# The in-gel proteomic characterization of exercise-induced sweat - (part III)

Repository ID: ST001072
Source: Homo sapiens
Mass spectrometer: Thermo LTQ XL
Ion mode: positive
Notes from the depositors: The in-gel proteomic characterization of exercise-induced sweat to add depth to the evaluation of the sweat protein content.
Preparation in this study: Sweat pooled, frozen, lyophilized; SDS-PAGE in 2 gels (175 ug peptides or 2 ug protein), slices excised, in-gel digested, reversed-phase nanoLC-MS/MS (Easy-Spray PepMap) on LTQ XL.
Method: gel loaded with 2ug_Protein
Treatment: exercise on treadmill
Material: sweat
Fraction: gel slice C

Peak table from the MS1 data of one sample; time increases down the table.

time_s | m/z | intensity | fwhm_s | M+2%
2211 | 733.089 | 1.8e4 | 40 | -
2211 | 733.342 | 1.8e4 | 64 | -
2211 | 753.014 | 1.0e4 | 73 | -
2219 | 795.386 | 1.9e4 | 65 | -
2236 | 587.375 | 6.9e4 | 24 | -
2236 | 1079.054 | 6.5e4 | 32 | -
2236 | 357.066 | 1.8e4 | 179 | -
2236 | 1163.592 | 1.5e4 | 68 | -
2244 | 965.476 | 4.7e4 | 40 | -
2244 | 1108.508 | 4.6e4 | 24 | -
2244 | 1104.996 | 4.5e4 | 24 | -
2244 | 681.856 | 3.8e4 | 24 | -
2244 | 725.352 | 3.2e4 | 49 | -
2252 | 1203.575 | 7.4e4 | 33 | -
2260 | 970.661 | 2.6e4 | 33 | -
2260 | 388.037 | 1.8e4 | 33 | -
2260 | 970.459 | 1.7e4 | 46 | -
2268 | 991.658 | 6.1e4 | 95 | -
2268 | 881.647 | 5.9e4 | 36 | -
2268 | 1142.588 | 4.2e4 | 44 | -
2268 | 910.245 | 3.6e4 | 48 | -
2277 | 690.351 | 7.4e4 | 52 | -
2277 | 766.733 | 6.2e4 | 27 | -
2277 | 902.489 | 5.8e4 | 58 | -
2277 | 410.019 | 4.8e4 | 52 | -
2277 | 1049.504 | 4.5e4 | 58 | -
2277 | 767.375 | 4.5e4 | 36 | -
2277 | 397.208 | 2.9e4 | 59 | -
2277 | 967.461 | 2.8e4 | 48 | -
2277 | 728.795 | 2.1e4 | 48 | -
2277 | 735.185 | 2.1e4 | 50 | -
2282 | 367.234 | 4.0e4 | 17 | -
2287 | 688.010 | 3.0e4 | 25 | -
2287 | 883.869 | 1.6e4 | 90 | -
2294 | 881.399 | 4.6e4 | 56 | -
2294 | 967.660 | 2.7e4 | 88 | -
2302 | 1203.575 | 5.5e4 | 47 | -
2302 | 1205.828 | 4.1e4 | 37 | -
2302 | 903.183 | 3.3e4 | 55 | -
2302 | 838.422 | 2.8e4 | 49 | -
2302 | 967.063 | 2.7e4 | 65 | -
2308 | 992.059 | 6.9e4 | 95 | -
2308 | 903.433 | 4.4e4 | 80 | -
2308 | 1017.042 | 3.3e4 | 29 | -
2308 | 760.338 | 3.2e4 | 37 | -
2308 | 744.408 | 2.2e4 | 61 | -
2308 | 902.934 | 1.8e4 | 55 | -
2316 | 729.714 | 6.8e4 | 23 | -
2316 | 1204.826 | 3.1e4 | 98 | -
2316 | 962.662 | 2.6e4 | 83 | -
2316 | 759.096 | 2.3e4 | 45 | -
2324 | 1133.782 | 6.5e4 | 68 | -
2324 | 1134.031 | 6.4e4 | 76 | -
2324 | 912.394 | 3.2e4 | 88 | -
2324 | 356.068 | 2.0e4 | 1437 | -
2324 | 970.459 | 1.2e4 | 30 | -
2331 | 603.050 | 5.4e4 | 23 | -
2331 | 968.057 | 3.2e4 | 75 | -
2331 | 1057.176 | 2.7e4 | 124 | -
2331 | 784.115 | 2.2e4 | 52 | -
2339 | 907.484 | 6.9e4 | 68 | -
2339 | 789.394 | 3.0e4 | 52 | -
2339 | 881.152 | 2.4e4 | 53 | -
2339 | 910.112 | 2.0e4 | 44 | -
2347 | 995.261 | 5.2e4 | 81 | -
2347 | 1134.781 | 2.5e4 | 31 | -
2355 | 1205.075 | 4.7e4 | 96 | -
2362 | 906.988 | 6.7e4 | 20 | -
2362 | 1108.918 | 4.6e4 | 37 | -
2362 | 1209.604 | 4.2e4 | 29 | -
2362 | 1109.251 | 3.6e4 | 44 | -
2362 | 968.255 | 3.0e4 | 156 | -
2362 | 937.491 | 2.5e4 | 37 | -
2362 | 1050.009 | 1.8e4 | 52 | -
2362 | 371.315 | 1.7e4 | 1167 | -
2362 | 519.630 | 1.3e4 | 44 | -
2362 | 823.445 | 1.2e4 | 53 | -
2369 | 1284.517 | 6.5e4 | 21 | -
2369 | 857.836 | 6.3e4 | 29 | -
2369 | 1004.776 | 5.9e4 | 29 | -
2369 | 779.952 | 5.9e4 | 29 | -
2369 | 1066.541 | 5.6e4 | 29 | -
2369 | 797.360 | 5.6e4 | 29 | -
2369 | 1276.673 | 4.8e4 | 29 | -
2369 | 1136.784 | 4.7e4 | 61 | -
2369 | 795.387 | 4.5e4 | 29 | -
2369 | 1065.084 | 4.4e4 | 21 | -
2369 | 605.305 | 4.3e4 | 29 | -
2369 | 853.918 | 4.3e4 | 29 | -
2369 | 698.291 | 4.1e4 | 37 | -
2369 | 926.401 | 4.0e4 | 21 | -
2369 | 1012.437 | 3.8e4 | 21 | -
2369 | 836.492 | 3.7e4 | 37 | -
2369 | 976.451 | 3.5e4 | 21 | -
2369 | 1012.771 | 3.4e4 | 29 | -
2369 | 638.842 | 3.3e4 | 29 | -
2369 | 397.207 | 3.0e4 | 69 | -
2369 | 642.760 | 3.0e4 | 21 | -
2369 | 724.349 | 2.9e4 | 37 | -
2369 | 979.507 | 2.9e4 | 107 | -
2369 | 1011.102 | 2.7e4 | 29 | -
2369 | 992.111 | 2.6e4 | 53 | -
2369 | 569.249 | 2.5e4 | 37 | -
2369 | 1057.844 | 2.4e4 | 67 | -
2369 | 1009.448 | 2.1e4 | 45 | -
2369 | 992.780 | 1.9e4 | 37 | -
2369 | 859.118 | 1.8e4 | 62 | -
2375 | 1048.114 | 7.2e4 | 23 | -
2375 | 995.062 | 5.6e4 | 90 | -
2375 | 1140.788 | 2.0e4 | 95 | -
2375 | 785.378 | 1.9e4 | 62 | -
2375 | 939.482 | 1.9e4 | 30 | -
2375 | 958.856 | 1.5e4 | 55 | -
2383 | 740.351 | 3.4e4 | 41 | -
2383 | 741.187 | 2.8e4 | 24 | -
2383 | 840.690 | 2.7e4 | 93 | -
2383 | 891.825 | 2.6e4 | 110 | -
2392 | 609.323 | 5.0e4 | 39 | -
2392 | 891.424 | 4.7e4 | 32 | -
2392 | 891.225 | 3.5e4 | 41 | -
2392 | 991.775 | 2.6e4 | 53 | -
2392 | 878.894 | 1.3e4 | 65 | -
2399 | 1004.111 | 7.0e4 | 41 | -
2399 | 881.152 | 1.6e4 | 57 | -
2408 | 838.177 | 5.9e4 | 25 | -
2408 | 838.426 | 5.1e4 | 58 | -
2408 | 1004.122 | 4.4e4 | 61 | -
2408 | 886.814 | 2.3e4 | 25 | -
2408 | 637.547 | 1.8e4 | 73 | -
2416 | 688.009 | 5.0e4 | 73 | -
2416 | 708.281 | 3.0e4 | 33 | -
2416 | 605.318 | 2.2e4 | 58 | -
2416 | 833.913 | 2.1e4 | 74 | -
2416 | 987.871 | 1.3e4 | 65 | -
2424 | 1194.271 | 6.5e4 | 33 | -
2424 | 1193.518 | 6.4e4 | 24 | -
2424 | 1006.792 | 3.4e4 | 41 | -
2424 | 881.404 | 2.4e4 | 65 | -
2424 | 1038.515 | 2.2e4 | 33 | -
2424 | 908.645 | 1.6e4 | 74 | -
2432 | 722.868 | 7.0e4 | 25 | -
2432 | 872.775 | 6.5e4 | 57 | -
2432 | 1162.511 | 3.9e4 | 25 | -
2432 | 1100.086 | 3.9e4 | 24 | -
2432 | 1037.877 | 1.4e4 | 49 | -
2432 | 476.004 | 1.0e4 | 66 | -
2432 | 1042.522 | 9.9e3 | 57 | -
2440 | 918.438 | 6.3e4 | 33 | -
2440 | 728.595 | 8.5e3 | 66 | -
2448 | 1121.509 | 4.6e4 | 25 | -
2448 | 1114.252 | 4.4e4 | 32 | -
2448 | 908.395 | 2.7e4 | 41 | -
2448 | 836.491 | 1.3e4 | 65 | -
2457 | 657.332 | 5.1e4 | 33 | -
2457 | 671.335 | 3.1e4 | 25 | -
2457 | 988.933 | 2.7e4 | 25 | -
2457 | 684.340 | 1.9e4 | 50 | -
2457 | 635.006 | 1.2e4 | 57 | -
2457 | 754.012 | 9.2e3 | 114 | -
2473 | 863.472 | 6.2e4 | 25 | -
2473 | 595.283 | 6.1e4 | 33 | -
2473 | 997.992 | 5.8e4 | 25 | -
2473 | 748.760 | 5.1e4 | 25 | -
2473 | 772.706 | 4.6e4 | 41 | -
2473 | 776.439 | 3.3e4 | 25 | -
2481 | 1007.129 | 5.1e4 | 48 | -
2481 | 1133.884 | 4.8e4 | 25 | -
2481 | 1134.218 | 3.5e4 | 25 | -
2481 | 953.469 | 2.9e4 | 57 | -
2481 | 873.104 | 2.8e4 | 82 | -
2481 | 874.764 | 2.1e4 | 56 | -
2490 | 475.754 | 8.5e3 | 147 | -
2498 | 1011.797 | 1.4e4 | 89 | -
2498 | 835.384 | 1.3e4 | 56 | -
2498 | 446.119 | 6.8e3 | 228 | -
2505 | 398.182 | 6.7e4 | 23 | -
2505 | 512.286 | 6.7e4 | 31 | -
2505 | 709.316 | 6.1e4 | 23 | -
2505 | 582.638 | 5.6e4 | 23 | -
2505 | 365.218 | 5.2e4 | 48 | -
2505 | 882.941 | 4.9e4 | 23 | -
2505 | 1032.880 | 4.7e4 | 23 | -
2505 | 1811.755 | 4.6e4 | 31 | -
2505 | 999.447 | 4.5e4 | 81 | -
2505 | 1066.541 | 4.2e4 | 56 | -
2505 | 890.924 | 3.7e4 | 31 | -
2505 | 1004.771 | 3.5e4 | 31 | -
2505 | 873.956 | 3.2e4 | 56 | -
2505 | 453.270 | 3.0e4 | 48 | -
2505 | 1035.586 | 2.9e4 | 48 | -
2505 | 845.920 | 2.9e4 | 40 | -
2505 | 390.179 | 2.9e4 | 31 | -
2505 | 698.292 | 2.9e4 | 48 | -
2505 | 1499.165 | 2.6e4 | 31 | -
2505 | 979.505 | 1.8e4 | 31 | -
2505 | 1004.114 | 1.7e4 | 122 | -
2505 | 430.088 | 1.3e4 | 1162 | -
2505 | 498.212 | 1.3e4 | 64 | -
2505 | 609.322 | 1.1e4 | 89 | -
2505 | 883.368 | 9.7e3 | 81 | -
